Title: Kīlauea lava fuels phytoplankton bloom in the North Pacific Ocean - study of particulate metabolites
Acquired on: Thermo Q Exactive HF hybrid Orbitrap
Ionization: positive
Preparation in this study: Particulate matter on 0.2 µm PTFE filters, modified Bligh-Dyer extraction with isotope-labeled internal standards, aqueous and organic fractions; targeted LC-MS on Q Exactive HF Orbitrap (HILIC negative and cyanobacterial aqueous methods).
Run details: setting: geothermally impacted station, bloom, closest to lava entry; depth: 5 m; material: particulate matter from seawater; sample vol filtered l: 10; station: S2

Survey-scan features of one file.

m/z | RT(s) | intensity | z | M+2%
197.0202 | 544 | 7.2e4 | - | -
214.9862 | 544 | 6.3e4 | - | -
200.9912 | 544 | 5.1e4 | - | -
290.9636 | 544 | 4.3e4 | - | -
564.3017 | 544 | 4.0e4 | - | -
113.0359 | 545 | 1.1e5 | - | -
209.0767 | 545 | 1.0e5 | - | -
274.0348 | 545 | 5.0e4 | - | -
502.3010 | 545 | 4.6e4 | - | -
193.0628 | 545 | 4.1e4 | - | -
186.2216 | 545 | 1.2e5 | 1 | -
299.2003 | 545 | 5.1e4 | - | -
141.9834 | 545 | 4.8e4 | - | -
185.0235 | 545 | 2.3e5 | - | -
111.5380 | 545 | 7.3e4 | - | -
678.2110 | 545 | 6.0e4 | - | -
319.1541 | 545 | 4.5e4 | - | -
111.0206 | 546 | 4.7e5 | - | -
220.0788 | 546 | 4.5e4 | - | -
148.1121 | 546 | 9.3e4 | - | -
380.0952 | 546 | 8.0e4 | - | -
196.5497 | 546 | 5.8e4 | - | -
185.1149 | 546 | 4.5e4 | - | -
329.0050 | 546 | 4.2e4 | - | -
199.9880 | 547 | 7.8e5 | - | -
208.5751 | 547 | 7.1e5 | 2 | -
319.0537 | 547 | 2.6e5 | 1 | -
339.0687 | 547 | 1.6e5 | - | -
167.5484 | 547 | 1.5e5 | - | -
216.0964 | 547 | 1.1e5 | - | -
274.0896 | 547 | 8.9e4 | - | -
102.0917 | 547 | 8.3e4 | - | -
172.1525 | 547 | 7.0e4 | - | -
163.1329 | 547 | 6.7e4 | - | -
187.1264 | 547 | 5.4e4 | - | -
198.1854 | 547 | 4.6e4 | - | -
160.0228 | 547 | 4.3e4 | - | -
265.1798 | 547 | 4.0e4 | - | -
209.1900 | 547 | 9.9e4 | - | -
222.5985 | 547 | 7.3e4 | - | -
159.0304 | 547 | 6.7e4 | - | -
372.0634 | 547 | 5.2e4 | - | -
382.0566 | 547 | 4.0e4 | - | -
95.0496 | 547 | 3.3e5 | - | -
217.0888 | 547 | 1.1e5 | - | -
279.1592 | 547 | 1.1e5 | - | -
215.0867 | 547 | 8.5e4 | - | -
199.0537 | 547 | 5.5e4 | - | -
228.2323 | 547 | 5.5e4 | - | -
262.0496 | 547 | 4.7e4 | - | -
214.1151 | 547 | 4.2e4 | - | -
111.0205 | 548 | 4.8e5 | - | -
272.2220 | 548 | 3.3e5 | 1 | -
254.2114 | 548 | 2.6e5 | - | -
199.1806 | 548 | 1.2e5 | - | -
216.0938 | 548 | 7.1e4 | - | -
99.0141 | 548 | 4.6e4 | - | -
370.0665 | 548 | 1.5e5 | - | -
215.0894 | 548 | 1.4e5 | - | -
142.0039 | 548 | 4.6e4 | - | -
122.5571 | 548 | 4.1e4 | - | -
180.5747 | 548 | 4.4e4 | - | -
293.2111 | 548 | 4.1e4 | - | -
189.0597 | 549 | 1.0e5 | - | -
141.9833 | 549 | 4.5e4 | - | -
227.2005 | 549 | 6.5e4 | - | -
111.5220 | 549 | 4.6e4 | - | -
146.0386 | 550 | 1.1e5 | - | -
102.0917 | 550 | 8.4e4 | - | -
190.0582 | 550 | 4.5e4 | - | -
209.0366 | 550 | 4.3e4 | - | -
102.0275 | 551 | 8.2e4 | - | -
379.1905 | 551 | 4.2e4 | - | -
95.0496 | 551 | 2.8e5 | - | -
259.1905 | 551 | 4.2e4 | - | -
274.9932 | 551 | 7.1e4 | - | -
122.5566 | 551 | 4.3e4 | - | -
188.5634 | 552 | 3.3e5 | - | -
110.5207 | 552 | 2.1e5 | - | -
269.2112 | 552 | 4.8e4 | - | -
318.3004 | 553 | 5.2e5 | 1 | -
222.6007 | 553 | 6.5e4 | - | -
440.3009 | 553 | 5.1e4 | - | -
123.0405 | 553 | 9.1e5 | - | -
167.5484 | 553 | 7.7e4 | - | -
102.0259 | 553 | 6.1e4 | - | -
414.2851 | 553 | 4.4e4 | - | -
95.0496 | 554 | 2.6e5 | - | -
249.1851 | 554 | 8.7e4 | - | -
288.2533 | 554 | 6.0e4 | - | -
341.1960 | 554 | 5.2e4 | - | -
295.1905 | 554 | 1.8e5 | 1 | -
102.0917 | 554 | 6.8e4 | - | -
141.0139 | 554 | 9.6e4 | - | -
111.5380 | 554 | 5.9e4 | - | -
321.2426 | 554 | 4.2e4 | - | -
111.0206 | 555 | 5.3e5 | - | -
188.5635 | 555 | 2.5e5 | - | -
95.0496 | 555 | 2.5e5 | - | -
156.9907 | 555 | 1.8e5 | - | -
111.5221 | 555 | 4.5e4 | - | -
295.2269 | 555 | 4.4e4 | - | -
209.5730 | 555 | 4.2e4 | - | -
311.2217 | 555 | 4.1e4 | - | -
102.0272 | 555 | 8.9e4 | - | -
102.0411 | 555 | 7.7e4 | - | -
352.2483 | 557 | 4.9e4 | - | -
244.2636 | 557 | 9.6e4 | - | -
102.0917 | 557 | 7.8e4 | - | -
271.1905 | 558 | 9.1e4 | - | -
276.9132 | 558 | 1.5e5 | - | -
415.2117 | 558 | 7.1e4 | - | -
200.9911 | 558 | 4.5e4 | - | -
652.3177 | 558 | 5.0e4 | - | -
102.0917 | 559 | 7.8e4 | - | -
111.5222 | 559 | 5.2e4 | - | -
225.0295 | 559 | 2.3e5 | - | -
102.0274 | 559 | 9.6e4 | - | -
122.5385 | 559 | 5.2e4 | - | -
172.9564 | 559 | 5.5e5 | - | -
156.9906 | 559 | 1.7e5 | - | -
106.0292 | 559 | 7.1e4 | - | -
333.2062 | 560 | 6.5e4 | - | -
292.9594 | 560 | 5.2e4 | - | -
269.2112 | 560 | 7.5e4 | - | -
209.0767 | 561 | 9.2e4 | - | -
102.0416 | 561 | 8.5e4 | - | -
200.2373 | 561 | 4.4e4 | - | -
122.5573 | 561 | 4.3e4 | - | -
144.9959 | 561 | 4.2e4 | - | -
272.2585 | 562 | 8.8e5 | 1 | -
321.2425 | 562 | 6.1e4 | - | -
95.5460 | 562 | 4.0e4 | - | -
254.2479 | 562 | 9.4e4 | - | -
227.2006 | 562 | 6.6e4 | - | -
226.1802 | 562 | 4.6e4 | - | -
153.9934 | 563 | 1.1e5 | - | -
288.2897 | 563 | 2.5e5 | 1 | -
102.0917 | 563 | 7.7e4 | - | -
243.1956 | 564 | 1.7e5 | 1 | -
156.9906 | 564 | 1.7e5 | - | -
141.9835 | 564 | 4.5e4 | - | -
111.5222 | 564 | 4.4e4 | - | -
199.9880 | 565 | 7.3e5 | - | -
156.9906 | 565 | 1.7e5 | - | -
222.6001 | 566 | 6.2e4 | - | -
103.9559 | 566 | 2.1e5 | - | -
143.0109 | 567 | 2.8e5 | - | -
288.2533 | 567 | 1.3e5 | 1 | -
333.2061 | 567 | 5.0e4 | - | -
109.0420 | 567 | 1.0e5 | - | -
102.0412 | 567 | 8.9e4 | - | -
111.5380 | 567 | 5.2e4 | - | -
122.5567 | 567 | 5.1e4 | - | -
200.9912 | 567 | 4.8e4 | - | -
180.0219 | 567 | 4.0e4 | - | -
102.0917 | 568 | 6.8e4 | - | -
144.9941 | 568 | 4.4e4 | - | -
98.5125 | 569 | 4.6e5 | - | -
95.0496 | 569 | 1.7e5 | - | -
244.2636 | 570 | 7.9e4 | - | -
197.0202 | 570 | 6.9e4 | - | -
102.0275 | 570 | 9.4e4 | - | -
122.5379 | 570 | 4.9e4 | - | -
288.2897 | 570 | 8.1e5 | 1 | -
141.9835 | 571 | 4.3e4 | - | -
286.9419 | 571 | 1.6e5 | - | -
154.0050 | 571 | 7.0e4 | - | -
169.0088 | 571 | 6.2e4 | - | -
321.2425 | 571 | 5.9e4 | - | -
239.1278 | 571 | 5.6e4 | - | -
724.3389 | 571 | 5.6e4 | - | -
295.2268 | 571 | 4.6e4 | - | -
144.9709 | 571 | 4.3e4 | - | -
95.0496 | 571 | 1.5e5 | - | -
102.0917 | 571 | 7.1e4 | - | -
111.0206 | 572 | 5.1e5 | - | -
95.0496 | 572 | 1.5e5 | - | -
222.6002 | 573 | 6.2e4 | - | -
131.0351 | 573 | 5.0e4 | - | -
102.0917 | 573 | 6.8e4 | - | -
123.5475 | 573 | 5.4e4 | - | -
122.5567 | 573 | 4.4e4 | - | -
211.1693 | 573 | 4.4e4 | - | -
144.9947 | 573 | 4.2e4 | - | -
165.9830 | 574 | 9.8e4 | - | -
156.9906 | 575 | 1.7e5 | - | -
267.1955 | 575 | 4.1e4 | - | -
119.0858 | 575 | 1.1e5 | - | -
437.1936 | 575 | 6.7e4 | 1 | -
460.2695 | 576 | 4.3e5 | 1 | -
297.2425 | 576 | 1.9e5 | 1 | -
188.5634 | 576 | 1.8e5 | - | -
95.0496 | 576 | 1.4e5 | - | -
281.1384 | 576 | 6.5e4 | - | -
135.0805 | 576 | 5.3e4 | - | -
345.2271 | 576 | 5.3e4 | - | -
102.0274 | 576 | 6.5e4 | - | -
279.2319 | 576 | 4.1e4 | - | -
258.2792 | 577 | 1.8e5 | 1 | -
